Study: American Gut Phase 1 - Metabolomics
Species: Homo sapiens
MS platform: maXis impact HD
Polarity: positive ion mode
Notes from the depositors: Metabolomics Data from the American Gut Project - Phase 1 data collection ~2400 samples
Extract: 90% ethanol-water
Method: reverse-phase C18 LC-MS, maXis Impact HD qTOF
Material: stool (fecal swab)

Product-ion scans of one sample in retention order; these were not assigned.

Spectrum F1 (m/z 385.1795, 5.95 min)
385.1776;100 93.0693;11 133.0692;6
141.1317;6 206.1947;6 236.1125;6
255.2177;6 89.0492;5 327.0047;5
241.1409;5 238.0805;5 222.2008;4
383.1429;4 378.2453;4 314.1998;4

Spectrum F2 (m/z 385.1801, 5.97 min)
385.1783;100 360.2252;9 199.0399;8
121.0648;7 177.0354;7 361.2222;7
342.2242;7 343.2264;6 383.2761;6
157.0910;5

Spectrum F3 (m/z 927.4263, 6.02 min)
927.4186;100 925.4424;80 923.4397;17
867.4012;13 747.3438;13 505.2892;10
209.1353;10 567.3172;10 626.3450;10
868.4084;9 566.3229;9 171.1146;8
804.5378;8 807.3688;8 181.1036;8
687.3450;8 746.4045;8 826.5491;7
568.2965;7 627.3185;7 159.0751;6
211.1504;6 685.3596;6 783.0359;6
806.3864;6 891.1829;6 535.2733;6
865.4490;6

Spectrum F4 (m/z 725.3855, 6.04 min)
385.1820;100 386.1797;18 725.3796;15
667.3306;13 89.0558;7 722.4874;6
387.1724;5 663.7766;5 133.0865;5
117.0708;5 283.1541;5 252.1710;5
254.1496;5 723.8387;5 164.0654;5
388.1771;5 676.9458;5 146.1003;5
217.0897;5 230.1681;5 723.2233;5
668.3321;4 722.3994;4 378.1651;4
271.1972;4 176.0851;4 618.4026;4
81.0723;4

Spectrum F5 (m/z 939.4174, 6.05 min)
939.4224;100 599.1201;75 879.4025;26
600.1177;19 699.3408;15 133.0879;11
545.2653;11 819.3680;10 460.2892;10
759.3445;9 178.1187;9 896.5098;9
882.4286;9 147.0706;8 519.2529;8
579.2996;8 431.2812;8 922.2621;8
317.1967;7 883.4420;7 525.3215;7
144.0902;7 406.3253;7 825.4526;7
303.0778;6 458.2324;6 669.3903;6
698.1116;6

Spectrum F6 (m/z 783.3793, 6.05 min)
783.3803;100 781.3976;48 723.3433;25
779.3771;25 721.3831;21 281.2299;19
781.4655;19 385.1825;17 780.5579;16
483.3143;16 117.0685;15 466.2860;15
133.0869;14 184.0713;14 481.2927;13
107.0516;11 172.1182;11 780.4130;11
150.1389;10 351.1852;10 243.1837;10
419.2604;10 732.9591;10 739.6971;10
661.3471;10 188.1010;10 540.8444;10
693.4263;10

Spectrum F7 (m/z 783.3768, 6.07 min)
783.3749;100 781.4011;92 184.0734;30
721.3755;22 254.1438;21 661.3577;21
664.3319;20 133.0872;19 779.3846;17
723.3427;17 543.2935;16 481.2944;16
542.3120;16 177.1163;15 780.3905;13
321.2482;13 781.5499;13 196.1308;12
147.0847;12 665.3654;12 213.1685;12
436.7624;12 215.1431;11 601.3378;11
217.1955;11 723.3070;11 746.0773;10
167.0840;10

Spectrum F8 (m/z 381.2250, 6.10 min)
381.2278;100 321.2068;15 341.2094;12
379.2071;10 359.2210;9 185.0267;9
261.1809;8 322.2098;7 342.2182;5
360.2275;5 159.0119;5 165.0846;4
200.0448;4 85.1029;3 265.0719;3
262.1188;3 132.0736;3 261.1432;3
243.1614;3 320.2283;3 366.2391;3
378.9650;3 158.0937;3 263.1407;2
207.0577;2 171.0088;2 199.0430;2

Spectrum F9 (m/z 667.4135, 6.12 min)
667.4114;100 133.0870;86 665.4247;47
89.0608;37 87.0444;35 177.1144;35
665.7644;31 291.2310;25 199.1271;22
210.1147;21 188.1031;20 121.0669;20
165.0956;19 287.1501;19 232.1312;17
287.1819;16 159.0800;15 166.0910;14
243.1551;14 329.2546;13 451.2413;13
495.2728;13 300.1997;13 311.2043;13
407.2040;13 433.1937;12 660.0748;12
247.2070;12

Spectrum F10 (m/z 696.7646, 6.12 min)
637.3217;100 577.3007;74 177.1118;55
457.2569;47 696.7542;46 89.0589;36
397.2333;32 578.3004;29 133.0883;28
693.3510;28 255.2096;27 638.3294;26
635.3340;24 458.2615;24 694.7736;23
517.2811;23 247.2087;20 173.1294;19
166.0883;18 451.2376;18 145.1020;18
119.0866;17 221.1379;17 243.1546;17
689.0989;16 134.0892;15 575.3131;15
695.1068;15

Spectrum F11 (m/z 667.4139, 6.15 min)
667.4091;100 89.0608;92 133.0858;91
177.1128;64 665.4229;53 665.7564;52
247.2060;38 144.0789;32 363.1745;29
407.2058;28 291.2326;26 660.0765;24
188.1064;22 165.0925;22 451.2257;22
85.1033;19 166.0897;19 661.4092;19
311.1988;18 155.1008;18 175.0976;17
375.1936;16 254.1426;16 662.4006;15
221.1424;14 127.1478;14 209.1199;14
149.0970;14

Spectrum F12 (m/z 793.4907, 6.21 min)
790.9962;100 791.4996;91 133.0862;34
89.0607;25 177.1119;20 291.2345;13
247.2070;13 121.0640;9 124.0814;8
221.1382;8 265.1649;8 407.2078;7
147.0809;7 165.0922;7 117.0936;6
408.2076;6 166.0920;5 85.1028;5
782.9856;5 127.1488;5 790.0249;5
287.1779;5 495.2627;5 131.0706;5
789.5221;4 243.1537;4 175.0972;4
782.4965;4

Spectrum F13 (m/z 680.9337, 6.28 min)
680.9327;100 678.4544;32 133.0870;29
89.0607;21 678.9563;20 177.1130;19
672.4146;14 669.9380;13 291.2320;12
672.9200;12 87.0451;10 673.4243;9
247.2065;8 221.1392;7 144.0788;7
121.0660;6 175.0955;6 451.2340;6
124.0834;6 309.1933;6 155.1004;6
265.1653;5 134.0909;5 199.1253;5
165.0900;5 131.0726;5 495.2526;5
407.2037;4

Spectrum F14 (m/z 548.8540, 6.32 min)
548.8546;100 133.0871;77 89.0595;60
177.1143;57 291.2323;53 540.3405;50
540.8433;38 85.1033;36 247.2090;30
165.0920;28 166.0928;26 232.1294;23
537.8589;21 254.1426;19 546.3805;19
121.0676;19 188.1038;18 127.1489;18
541.3474;18 124.0802;17 221.1395;17
451.2292;16 477.2704;15 333.2181;14
134.0892;13 155.1015;13 117.0922;13
102.0703;13

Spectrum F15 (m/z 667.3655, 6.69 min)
667.3683;100 607.3468;31 665.3824;29
608.3476;16 605.3769;10 547.3232;10
548.3260;9 663.4628;8 133.1024;7
367.2599;7 664.4670;6 487.3327;5
285.2560;5 427.3031;5 487.2876;5
166.0950;5 488.3028;5 604.3537;5
371.2182;5 665.4711;4 121.0700;4
605.2937;4 325.2742;4 603.3230;4
642.0249;4 123.1231;4 368.2619;4
136.1096;3

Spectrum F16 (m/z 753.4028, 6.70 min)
753.4008;100 751.4198;41 693.3914;32
751.5125;27 633.3640;19 513.3090;11
691.3699;11 573.3466;10 133.1009;10
327.2190;10 453.2914;9 750.3946;9
175.0974;8 749.3943;8 511.3386;7
321.2429;7 694.3964;7 147.1187;7
515.3470;6 378.1169;6 571.3685;6
631.3825;6 355.7237;6 256.2224;5
747.1603;5 750.0982;5 456.3153;5
521.1956;5

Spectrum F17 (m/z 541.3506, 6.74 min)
541.3469;100 89.0609;55 539.3674;23
177.1170;17 221.1417;12 188.1064;11
144.0720;10 115.0738;10 530.3467;8
538.8676;8 133.0839;7 99.0862;7
415.7404;7 530.8377;7 354.6667;6
439.2464;6 103.0400;6 124.0852;6
290.7274;6 80.0559;6 187.0566;6
345.2437;6 463.2576;6 507.2768;6
531.8746;6 532.3306;6 131.0664;5
311.7057;5

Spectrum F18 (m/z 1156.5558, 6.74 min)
1156.5610;100 1153.5859;59 1154.5994;38
1095.5438;38 975.5275;22 856.4724;17
1093.5309;17 916.4662;17 183.1178;16
1096.5192;14 157.1036;13 915.4797;13
974.5090;13 913.4944;12 975.4750;12
147.1203;11 735.4017;11 391.3103;10
973.5021;10 1097.5240;10 1102.9056;9
1153.5107;9 270.7927;9 1035.5054;9
863.9292;9 914.5061;9 1034.5266;9
754.4871;9

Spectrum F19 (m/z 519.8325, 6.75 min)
519.8337;100 133.0874;45 89.0617;32
508.3433;28 508.8417;21 417.2503;18
177.1137;17 85.1041;16 221.1433;14
516.8478;14 210.1226;13 395.2284;12
276.1608;11 205.1553;11 282.2750;9
417.7440;9 377.2182;9 341.1876;8
210.0527;8 363.0721;8 279.2140;8
271.2303;8 501.5147;8 199.1294;7
127.1535;7 232.1364;7 320.6848;7
175.1294;7

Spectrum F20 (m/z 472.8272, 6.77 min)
89.0610;100 133.0876;89 177.1116;85
251.0456;79 363.1792;74 166.0887;57
257.1929;51 144.0790;49 124.0811;48
199.1241;46 471.3105;46 307.1055;44
138.1360;41 210.1154;39 111.1155;37
413.2801;37 411.3085;36 399.2988;34
188.1039;32 419.2233;31 464.3362;29
353.2682;29 117.0880;27 362.7207;27
413.3168;27 373.2133;26 152.1503;25
381.3161;25

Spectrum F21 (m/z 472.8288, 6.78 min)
89.0609;100 464.3174;63 133.0861;53
177.1111;46 373.2152;33 155.0995;26
363.1732;24 232.1329;22 85.0981;22
419.2337;21 188.1058;18 464.8277;18
233.2250;18 362.2265;17 163.1504;16
373.7172;15 374.2156;15 251.0439;14
254.1443;12 115.0792;11 144.0766;11
309.1974;11 293.2456;11 149.1347;11
233.2516;10 166.0904;10 276.1576;10
357.7422;10

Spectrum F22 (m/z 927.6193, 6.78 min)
927.6302;100 925.4781;69 865.4563;11
923.6800;11 924.4870;11 625.3672;10
805.4376;9 623.3901;8 923.4926;8
745.4187;8 685.3915;6 133.0868;4
89.0585;4 864.4801;4 624.3807;4
924.6919;4 866.4460;4 134.0922;4
686.3959;3 924.3072;3 925.6553;3
803.4606;3 804.4326;3 239.1824;3
683.4109;3 683.4523;3 77.0387;3
85.1031;3

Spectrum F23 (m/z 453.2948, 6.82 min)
453.2940;100 89.0614;21 133.0852;15
351.2004;12 177.1093;10 102.0681;6
289.1555;6 351.6988;6 166.0926;5
333.1967;5 352.2103;5 188.1073;5
168.1136;5 100.1200;4 113.1339;4
178.1157;4 210.1148;4 155.1003;3
254.1448;3 166.0683;3 435.2187;3
443.3080;3 151.0976;3 385.2670;3
276.1582;3 318.1978;3 334.1901;3
399.2712;3

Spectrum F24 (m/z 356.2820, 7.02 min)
331.3023;100 354.3168;56 314.2954;53
95.0195;51 131.0898;39 313.2913;31
332.3056;31 327.3067;30 177.1693;28
192.8358;25 117.0758;22 349.3137;22
333.2188;21 354.2704;21 179.1449;20
93.0359;19 295.2946;19 333.2965;18
113.0814;17 245.0585;17 284.2530;17
354.4179;17 133.0664;16 219.1714;15
310.3108;15 353.2838;15 187.1702;14
244.0862;13

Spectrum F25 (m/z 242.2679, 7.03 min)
85.1019;100 131.8990;54 184.8960;39
111.1014;30

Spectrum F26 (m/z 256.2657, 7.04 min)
256.2639;100 125.0982;6 192.8786;4
214.2487;4 207.8979;4 186.9260;3
121.0646;3 88.0751;3

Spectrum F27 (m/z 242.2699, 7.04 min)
85.1015;100 159.0658;26 81.0682;19

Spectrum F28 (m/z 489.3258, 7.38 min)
489.3217;100 133.0851;15 89.0607;11
283.2585;9 478.8307;9 85.1022;9
87.0436;8 373.2221;8 298.1690;7
433.2981;7 478.3354;7 482.4251;7
486.8599;6 221.0829;6 221.1379;6
437.2366;5 155.0966;5 199.1158;5
207.9054;5 326.2576;4 481.2698;4
486.3504;4 144.0729;4 431.3183;4
487.7543;4 184.9396;4 188.1081;4
232.1260;4

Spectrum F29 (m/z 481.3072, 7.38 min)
481.3070;100 283.2643;43 89.0609;21
133.0874;13 283.1750;9 85.1036;9
479.3353;8 177.1175;8 284.2705;7
479.4016;6 219.1049;6 166.0920;5
269.8015;5 307.6801;5 464.2679;5
199.0964;5 271.2105;5 413.3106;5
239.1483;5 309.1964;5 323.1333;5
144.0776;5 210.1129;5 380.4207;5
441.3245;5 121.0989;4 155.1840;4
241.2126;4

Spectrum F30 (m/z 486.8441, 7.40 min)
89.0591;100 373.2226;57 133.0851;37
481.2722;33 373.7136;28 221.1403;28
478.3491;22 84.0895;21 284.2689;21
141.1754;20 179.1499;20 287.1712;20
351.1912;20 188.1038;19 421.2474;19
457.3149;18 484.4633;17 83.0505;17
186.1186;17 402.2035;17 245.1378;16
80.0551;16 341.1986;16 427.3397;16
101.1202;15 144.0784;15 210.1152;15
476.3071;14

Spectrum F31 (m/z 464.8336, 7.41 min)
89.0585;100 188.1014;47 210.1169;38
299.2936;37 177.1165;35 239.1483;34
199.1372;31 299.0696;30 133.0850;26
85.1024;24 97.1050;24 175.1016;22
155.0171;21 249.2563;21 393.2145;21
462.2836;21 99.1185;20 422.3009;20
457.8288;20 447.2569;19 403.2779;19
221.1358;18 125.1329;17 210.1518;17
280.2186;17 336.2642;17 254.1277;16
315.8184;16

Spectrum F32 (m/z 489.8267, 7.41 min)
489.8240;100 373.2192;36 283.2619;33
133.0874;31 478.3262;25 488.3094;25
89.0595;22 199.1246;21 374.7169;18
99.1183;18 478.8456;17 381.2725;16
487.8534;15 210.1203;15 340.7178;15
272.8008;14 127.1468;14 331.1770;14
254.1427;13 487.3219;13 123.1174;13
102.0671;12 323.8087;12 434.2960;11
87.0480;11 188.1001;11 177.1085;11
373.6948;11

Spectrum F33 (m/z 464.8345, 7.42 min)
89.0586;100 133.0854;83 351.2059;79
164.1081;70 239.1418;68 98.9862;56
291.1428;54 324.1838;43 387.2802;39
245.2003;38 456.3269;37 267.1319;36
351.7062;36 375.2410;36 144.0775;34
85.0992;33 265.0983;33 397.2466;32
456.8391;32 117.0900;31 348.7272;31
419.2050;31 351.7634;30 404.2682;30
406.2730;30 87.0427;29 457.8221;29
195.1194;28

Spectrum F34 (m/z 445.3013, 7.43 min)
445.2951;100 133.0845;37 89.0607;29
85.1022;25 155.1003;19 283.2655;16
177.1113;14 80.0545;13 297.1364;11
280.2137;10 343.3193;9 394.2397;9
285.2693;9 85.0900;9 403.4963;9
443.2770;8 165.1239;8 177.1614;8
107.0855;8 124.0815;8 221.1377;8
371.2177;8 341.2043;7 425.2817;7
443.3420;7 219.1094;7 289.1682;6
340.2104;6

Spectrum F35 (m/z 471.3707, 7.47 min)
469.3040;100 99.0612;83 291.2146;62
418.4639;55 357.2663;54 89.0626;49
215.1659;46 239.1820;46 129.0548;42
309.2744;42 391.2866;40 455.3247;40
159.0865;37 452.3166;37 322.3163;35
137.1294;34 409.2841;34 112.0884;32
130.0662;32 179.1900;32 206.1015;32
358.2777;32 366.3751;31 460.2161;31
157.1183;29 188.0697;29 349.1937;29
426.4093;29

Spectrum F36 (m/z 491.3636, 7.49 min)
283.2653;100 284.2690;17 281.7051;10
309.2933;8 439.7842;8 85.1010;8
300.2357;8 255.2473;7 253.1286;7
375.0545;7 489.3673;7 283.1882;7
313.1673;6 273.0135;6 95.0870;6
133.0870;6 300.1638;5 333.1867;5
489.3036;5 489.2685;5 449.3371;4

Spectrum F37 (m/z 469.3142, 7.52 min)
469.3134;100 177.1113;3 123.1179;2
466.5396;2 333.1926;2 217.9619;2
133.0856;2 449.3902;2 450.3922;2
267.1488;2 276.7644;2 128.1109;2
283.1795;2 351.2103;1 247.1849;1
89.0635;1 188.0707;1 407.2419;1
231.0576;1 467.5294;1 255.0799;1
463.3154;1 409.3806;1 303.1236;1
466.3819;1 285.2582;1 384.7566;1
467.2723;1

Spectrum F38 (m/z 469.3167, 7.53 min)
469.3142;100 421.3452;4 95.0902;4
239.1496;3 285.8379;3 466.4185;3
137.0960;3 284.0397;3 467.3077;3
188.0738;2 205.0949;2 102.0721;2
466.3338;2 267.1371;2 467.5500;2
145.8936;2 402.1809;2 449.3841;2
105.0674;2 149.1318;2 163.1489;2
161.1325;2 283.2588;1 285.1142;1
418.0778;1 271.9526;1 466.5474;1
466.5234;1

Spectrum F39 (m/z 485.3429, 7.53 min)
485.3436;100 336.3209;9 427.3417;8
441.3107;6 465.2970;6 209.1921;5
217.9506;5 251.0154;4 240.9089;4
482.4057;4

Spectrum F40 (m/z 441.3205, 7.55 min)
441.3187;100 383.8216;9 329.1852;9
367.2872;8 95.0870;7 439.2414;7
439.3215;7 219.0244;7 336.3335;7
321.1995;7 438.2892;7 190.8979;6
289.2364;6 217.1242;5 379.2088;5
424.0843;5 174.0455;5

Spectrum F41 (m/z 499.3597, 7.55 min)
499.3643;100 239.2379;6 139.1156;4
447.7855;4 89.0634;4 242.2907;4
119.0865;4 243.0986;3 342.2068;3
171.0105;3 476.4082;3 240.0602;3
293.9535;3 372.6711;3 284.2668;3
306.1254;2 87.0367;2 457.3450;2
125.0966;2 301.1905;2 321.2786;2
367.2757;2 442.3148;2 385.2392;2

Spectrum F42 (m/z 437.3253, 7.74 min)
98.9840;100 437.3243;63 435.3201;9
401.4393;9 435.0416;8 168.0491;8
392.2426;7 267.1752;7 89.0614;7
116.9941;7 175.1453;7 377.2677;7
336.2270;6 184.0932;6 300.1589;5
235.2397;5 378.2692;5 389.2365;5
395.2938;5 370.7915;5 127.1460;4

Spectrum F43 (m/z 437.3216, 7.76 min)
98.9842;100 437.3265;53 187.0570;9
361.2658;8 89.0625;8 267.1722;8
344.2028;7 419.2966;7 119.0488;6
242.2833;5 230.7377;5 317.2178;5
327.0991;5 343.0200;5 269.0270;5
241.1183;4

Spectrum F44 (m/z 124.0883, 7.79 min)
124.0880;100 123.0942;3

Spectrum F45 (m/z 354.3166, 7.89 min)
331.3047;100 354.3159;78 332.3087;32
131.0901;21 314.2950;19 313.2927;17
333.2894;12 77.0052;11 349.3211;11
141.1702;10 133.0854;7 203.1312;7
99.0607;7 129.0780;7 90.0417;7
293.2761;7 177.1437;6 165.0911;6
312.3329;6 107.0510;6 253.2892;6
132.0880;6 95.0143;5 135.0821;5
336.3100;5 124.0834;5 147.0883;5
124.1242;5

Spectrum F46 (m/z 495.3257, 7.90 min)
495.3235;100 311.2968;96 312.3028;55
89.0613;26 133.0884;16 493.3347;13
301.2180;12 272.7045;12 80.0561;10
250.1810;9 493.4562;9 212.1341;8
102.0691;7 284.2302;7 425.1817;7
87.0457;7 146.0919;7 248.2021;7
289.1627;7 435.3626;7 177.1126;6
178.1173;6 397.2109;6 411.2442;6
283.2686;6 479.1815;6 271.2386;5
363.3180;5

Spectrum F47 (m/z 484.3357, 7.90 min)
311.2965;100 312.3171;15 87.0454;15
481.3596;10 146.0980;9 256.2686;8
467.3661;8 377.2569;8 99.1172;7
157.1246;7 89.0632;7 109.0971;7
136.1016;7 345.3263;7 312.2873;7
249.1178;6 394.7742;6 423.2014;6
233.2318;6 433.2438;6 175.1340;5
482.4025;5

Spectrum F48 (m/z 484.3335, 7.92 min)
311.2960;100 312.3010;42 133.0873;18
482.1814;14 355.3154;11 465.5386;11
314.1930;10 117.0906;8 138.1337;8
433.2412;8 167.1785;8 177.1112;7
352.2000;7 199.0972;7 260.1145;7
301.2679;7 427.2640;7 462.2549;7
77.9383;7 175.1310;7 282.2819;7
345.3113;7 482.3285;7 151.1439;6
283.1771;6 481.5162;6 121.0272;6
229.1924;6

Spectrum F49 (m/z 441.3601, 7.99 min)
95.0865;100 267.2608;97 423.1976;77
439.2152;77 117.0730;75 257.1941;67
131.0856;65 423.3603;65 324.2697;52
329.2961;50 439.5143;43

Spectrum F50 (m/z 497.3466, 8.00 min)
497.3497;100 495.3412;43 494.5637;25
495.5819;22 98.9893;15 495.8218;15
133.0828;11 84.0788;8 85.1017;7
135.1001;7 494.5212;7 281.2194;6
495.2536;6 90.0638;6 107.0873;6
225.2248;6 376.2429;6 117.0945;5
134.0647;5 205.1990;5 435.3818;5
86.0569;5 311.3015;5 375.2165;5
87.0465;5 196.1252;5 393.2988;5
479.3008;5

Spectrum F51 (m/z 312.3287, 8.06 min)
312.3260;100 270.2801;7 310.3065;6
85.1029;4 293.2181;4 296.2656;3
145.0095;3 239.1510;3 268.3100;3
151.1510;3 279.2313;2 167.1444;2
